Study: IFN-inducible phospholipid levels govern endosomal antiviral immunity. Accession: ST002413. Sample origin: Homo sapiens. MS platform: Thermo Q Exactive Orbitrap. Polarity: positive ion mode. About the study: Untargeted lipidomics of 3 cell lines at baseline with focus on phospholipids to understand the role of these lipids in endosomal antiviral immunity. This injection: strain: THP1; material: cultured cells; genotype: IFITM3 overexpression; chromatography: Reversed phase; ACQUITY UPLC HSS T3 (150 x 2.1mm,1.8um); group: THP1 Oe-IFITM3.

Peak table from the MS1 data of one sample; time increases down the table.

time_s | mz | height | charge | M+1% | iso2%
442 | 703.5078 | 3.6e4 | 2 | 89 | -
442 | 347.3158 | 1.9e4 | - | - | -
442 | 331.2844 | 1.7e4 | - | - | -
442 | 239.2483 | 1.6e4 | - | - | -
442 | 353.2663 | 9.7e4 | 1 | 15 | -
442 | 744.5832 | 2.8e4 | - | - | -
442 | 282.2792 | 2.5e4 | - | - | -
444 | 681.4943 | 5.2e4 | 2 | 77 | -
446 | 510.4364 | 7.5e4 | 1 | 31 | -
446 | 379.2819 | 4.6e4 | - | - | -
446 | 339.2896 | 1.8e4 | - | - | -
447 | 430.3893 | 1.0e5 | 1 | 22 | -
447 | 659.4816 | 5.4e4 | 2 | 89 | -
447 | 700.5567 | 2.0e4 | - | - | -
448 | 510.3923 | 4.2e5 | 1 | 28 | 6
448 | 532.3737 | 4.1e4 | 1 | 21 | -
448 | 133.1356 | 2.1e4 | - | - | -
449 | 385.3788 | 1.9e4 | - | - | -
450 | 637.4685 | 6.9e4 | 2 | 62 | -
451 | 460.3636 | 2.1e4 | - | - | -
451 | 615.4554 | 5.8e4 | 2 | 87 | -
451 | 466.4106 | 5.0e4 | - | - | -
451 | 656.5307 | 2.8e4 | - | - | -
451 | 471.3656 | 2.2e4 | - | - | -
451 | 235.2501 | 2.0e4 | - | - | -
451 | 507.4375 | 1.6e4 | - | - | -
453 | 379.2820 | 9.4e4 | 1 | 23 | -
453 | 357.3001 | 2.7e4 | - | - | -
453 | 393.2978 | 2.6e4 | - | - | -
453 | 413.3626 | 1.6e4 | - | - | -
453 | 132.1332 | 4.0e4 | - | - | -
455 | 155.1479 | 2.6e4 | - | - | -
455 | 141.1330 | 2.3e4 | - | - | -
455 | 593.4422 | 5.7e4 | 2 | 75 | -
455 | 193.1913 | 1.7e4 | - | - | -
455 | 132.0845 | 1.6e4 | - | - | -
455 | 308.2949 | 1.6e4 | - | - | -
455 | 417.3364 | 1.6e4 | - | - | -
456 | 408.3085 | 2.6e5 | 1 | 26 | -
456 | 488.3114 | 1.9e5 | 1 | 26 | -
456 | 400.3787 | 1.2e5 | 1 | 27 | -
456 | 473.4315 | 1.2e5 | 1 | 31 | -
456 | 226.1803 | 7.9e4 | - | - | -
456 | 510.2935 | 7.7e4 | 1 | 34 | -
456 | 209.1538 | 6.2e4 | - | - | -
456 | 271.2269 | 5.9e4 | - | - | -
456 | 424.2823 | 5.9e4 | 1 | 32 | -
456 | 487.4470 | 5.3e4 | 1 | 29 | -
456 | 250.1778 | 5.2e4 | - | - | -
456 | 270.2430 | 5.1e4 | - | - | -
456 | 175.1482 | 3.6e4 | - | - | -
456 | 193.1588 | 3.3e4 | - | - | -
456 | 173.1327 | 3.0e4 | - | - | -
456 | 211.1694 | 3.0e4 | - | - | -
456 | 266.1728 | 2.9e4 | - | - | -
456 | 227.2117 | 2.7e4 | - | - | -
456 | 244.1910 | 2.7e4 | - | - | -
456 | 269.2111 | 2.7e4 | - | - | -
456 | 191.1431 | 2.5e4 | - | - | -
456 | 786.5937 | 2.4e4 | - | - | -
456 | 210.1854 | 2.0e4 | - | - | -
456 | 595.2707 | 1.7e4 | - | - | -
457 | 391.3418 | 1.1e5 | 1 | 23 | -
457 | 413.3239 | 1.1e5 | - | - | -
457 | 468.3462 | 7.6e4 | 1 | 36 | -
457 | 571.4293 | 5.6e4 | 2 | 56 | -
457 | 408.3685 | 4.4e4 | - | - | -
457 | 612.5046 | 3.3e4 | - | - | -
459 | 422.3842 | 2.9e4 | - | - | -
459 | 463.4107 | 2.0e4 | - | - | -
460 | 549.4160 | 4.9e4 | 2 | 56 | -
460 | 1080.7982 | 2.3e4 | - | - | -
460 | 742.5679 | 2.0e4 | - | - | -
462 | 401.3416 | 3.2e4 | - | - | -
462 | 155.1481 | 2.9e4 | - | - | -
462 | 441.3343 | 2.1e4 | - | - | -
462 | 419.3522 | 1.9e4 | - | - | -
462 | 568.4786 | 3.8e4 | - | - | -
462 | 885.5473 | 2.3e4 | - | - | -
464 | 363.2530 | 5.6e4 | 1 | 22 | -
464 | 527.4032 | 5.0e4 | 2 | 41 | -
464 | 1036.7719 | 2.9e4 | - | - | -
464 | 698.5415 | 1.9e4 | - | - | -
464 | 385.2349 | 1.7e4 | - | - | -
465 | 883.5331 | 2.9e4 | 1 | 60 | -
467 | 505.3896 | 3.3e4 | 2 | 61 | -
467 | 235.2494 | 2.0e4 | - | - | -
467 | 419.3844 | 1.7e4 | - | - | -
468 | 992.7456 | 3.3e4 | 1 | 42 | -
468 | 407.3134 | 1.8e4 | - | - | -
468 | 385.3316 | 1.8e4 | - | - | -
469 | 524.4525 | 3.6e4 | - | - | -
469 | 408.3083 | 2.0e5 | 1 | 22 | -
469 | 473.4315 | 1.0e5 | 1 | 29 | -
469 | 250.1778 | 7.9e4 | - | - | -
469 | 271.2269 | 5.0e4 | - | - | -
469 | 424.2823 | 4.9e4 | 1 | 35 | -
469 | 209.1538 | 4.0e4 | - | - | -
469 | 266.1728 | 3.9e4 | - | - | -
469 | 132.1333 | 3.4e4 | - | - | -
469 | 193.1589 | 3.0e4 | - | - | -
469 | 155.1483 | 2.6e4 | - | - | -
469 | 287.2219 | 2.6e4 | - | - | -
469 | 211.1693 | 2.5e4 | - | - | -
469 | 362.3031 | 2.3e4 | - | - | -
469 | 191.1431 | 1.9e4 | - | - | -
469 | 181.1588 | 1.7e4 | - | - | -
471 | 228.1960 | 4.4e5 | 1 | 14 | -
471 | 244.1909 | 1.4e5 | 1 | 15 | -
471 | 226.1803 | 5.7e4 | - | - | -
471 | 487.4470 | 5.4e4 | - | - | -
471 | 270.2429 | 4.0e4 | - | - | -
471 | 948.7191 | 3.5e4 | 1 | 56 | -
471 | 175.1482 | 3.0e4 | - | - | -
471 | 163.1482 | 2.7e4 | - | - | -
471 | 173.1326 | 2.5e4 | - | - | -
471 | 483.3769 | 2.2e4 | - | - | -
471 | 399.3260 | 7.8e4 | 1 | 32 | -
471 | 463.3782 | 5.8e4 | 1 | 28 | -
471 | 885.5487 | 4.1e4 | - | - | -
471 | 417.3364 | 2.6e4 | - | - | -
471 | 334.3105 | 2.5e4 | - | - | -
471 | 628.1951 | 2.3e4 | - | - | -
471 | 439.3183 | 2.1e4 | - | - | -
473 | 388.3938 | 2.1e5 | 1 | 29 | -
473 | 552.4024 | 1.7e4 | - | - | -
473 | 328.3211 | 8.6e4 | - | - | -
473 | 903.5585 | 2.7e4 | - | - | -
473 | 453.3185 | 2.6e4 | - | - | -
473 | 350.3034 | 2.5e4 | - | - | -
473 | 448.3634 | 1.7e4 | - | - | -
474 | 904.6929 | 3.2e4 | 1 | 61 | -
474 | 859.5329 | 1.7e4 | - | - | -
475 | 182.1906 | 3.6e4 | - | - | -
475 | 480.4261 | 1.8e4 | - | - | -
477 | 887.5643 | 6.9e4 | 1 | 57 | -
477 | 627.5349 | 2.5e4 | - | - | -
477 | 284.2949 | 2.3e4 | - | - | -
477 | 927.5555 | 2.1e4 | - | - | -
478 | 339.2873 | 2.1e5 | 1 | 20 | -
478 | 860.6673 | 4.0e4 | 1 | 49 | -
478 | 317.3053 | 1.9e4 | - | - | -
480 | 885.5488 | 8.7e4 | 1 | 52 | -
480 | 947.5228 | 1.7e4 | - | - | -
480 | 329.2428 | 5.8e4 | - | - | -
480 | 516.3560 | 4.1e4 | - | - | -
480 | 458.3028 | 3.8e4 | - | - | -
480 | 286.3105 | 3.6e4 | 1 | 23 | -
480 | 411.2459 | 2.1e4 | - | - | -
480 | 902.5775 | 1.7e4 | - | - | -
482 | 401.3416 | 4.6e4 | 1 | 25 | -
482 | 816.6409 | 4.4e4 | 1 | 48 | -
482 | 237.2448 | 2.6e4 | - | - | -
482 | 879.5588 | 2.8e4 | 1 | 51 | -
483 | 257.2112 | 1.6e4 | - | - | -
484 | 423.3081 | 6.7e4 | 1 | 25 | -
484 | 365.3028 | 4.7e4 | - | - | -
484 | 884.5431 | 1.9e4 | - | - | -
484 | 927.5339 | 1.7e4 | - | - | -
485 | 383.3154 | 2.6e4 | - | - | -
486 | 746.5330 | 7.6e4 | 1 | 41 | -
486 | 772.6141 | 3.9e4 | - | - | -
486 | 235.2505 | 2.6e4 | - | - | -
487 | 931.5903 | 4.7e4 | 1 | 63 | -
487 | 903.5582 | 3.3e4 | 1 | 43 | -
487 | 877.5433 | 1.7e4 | - | - | -
487 | 358.3680 | 1.9e4 | - | - | -
489 | 133.1417 | 4.0e5 | - | - | -
489 | 310.3105 | 3.4e5 | 1 | 19 | -
489 | 207.2069 | 1.9e5 | 1 | 11 | -
489 | 332.2920 | 3.4e4 | - | - | -
489 | 312.3625 | 2.8e4 | - | - | -
489 | 881.5737 | 2.2e4 | - | - | -
489 | 249.2672 | 1.9e4 | - | - | -
489 | 836.5434 | 2.3e4 | 1 | 44 | -
490 | 728.5881 | 3.9e4 | 1 | 42 | -
490 | 369.3517 | 2.2e4 | - | - | -
490 | 359.3158 | 1.7e4 | - | - | -
491 | 381.2976 | 2.2e5 | 1 | 21 | -
491 | 132.1335 | 3.5e4 | - | - | -
491 | 155.1479 | 3.3e4 | - | - | -
491 | 341.3052 | 2.3e4 | - | - | -
491 | 397.2718 | 1.7e4 | - | - | -
492 | 222.2258 | 1.6e5 | - | - | -
492 | 772.5487 | 7.3e4 | 1 | 42 | -
492 | 905.5744 | 6.7e4 | 1 | 56 | -
492 | 235.2258 | 2.9e4 | - | - | -
492 | 927.5569 | 2.2e4 | - | - | -
493 | 885.5490 | 4.8e4 | - | - | -
493 | 907.5884 | 4.2e4 | 1 | 44 | -
493 | 925.5411 | 2.6e4 | - | - | -
493 | 625.5191 | 2.5e4 | - | - | -
494 | 235.2283 | 2.2e4 | - | - | -
494 | 141.1341 | 2.2e4 | - | - | -
494 | 742.5007 | 1.5e4 | - | - | -
494 | 684.5622 | 5.3e4 | 1 | 36 | -
494 | 472.4114 | 2.5e4 | - | - | -
494 | 538.4234 | 1.8e4 | - | - | -
496 | 459.3949 | 2.3e4 | - | - | -
496 | 812.5413 | 1.7e4 | 1 | 51 | -
